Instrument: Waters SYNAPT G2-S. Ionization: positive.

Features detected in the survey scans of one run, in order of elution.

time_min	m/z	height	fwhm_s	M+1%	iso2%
11.89	335.218	3.1e2	21	-	-
11.89	123.085	3.0e2	26	-	-
11.89	870.486	2.7e2	8	-	-
11.89	128.112	2.6e2	9	-	-
11.89	248.862	1.9e2	28	-	-
11.92	825.451	4.6e2	7	-	-
11.92	77.032	3.2e2	34	-	-
11.92	215.887	2.8e2	35	-	-
11.92	819.399	2.3e2	20	-	-
11.95	199.177	3.0e2	24	-	-
11.95	214.250	2.6e2	20	-	-
11.95	263.236	2.6e2	13	-	-
11.95	125.076	2.3e2	48	-	-
11.95	230.138	1.9e2	11	-	-
12.01	133.081	2.7e2	15	-	-
12.01	125.065	1.8e2	34	-	-
12.04	162.097	4.1e2	36	-	-
12.04	465.272	4.1e2	9	-	-
12.04	357.241	3.2e2	15	-	-
12.04	147.111	1.8e2	17	-	-
12.04	171.097	1.8e2	13	-	-
12.04	181.108	1.8e2	27	-	-
12.07	570.490	3.2e2	15	-	-
12.07	551.347	2.9e2	24	-	-
12.07	223.109	2.3e2	28	-	-
12.10	508.398	4.1e2	34	-	-
12.10	119.079	2.8e2	42	-	-
12.10	281.102	2.1e2	23	-	-
12.10	167.982	2.1e2	13	-	-
12.13	293.210	2.9e2	17	-	-
12.13	239.086	2.6e2	14	-	-
12.13	165.073	2.4e2	17	-	-
12.13	691.514	2.4e2	9	-	-
12.13	476.316	2.3e2	13	-	-
12.13	177.159	2.3e2	24	-	-
12.13	213.888	2.0e2	13	-	-
12.17	785.311	2.1e2	15	-	-
12.22	179.176	2.1e2	22	-	-
12.22	577.386	1.6e2	16	-	-
12.26	229.156	3.5e2	16	-	-
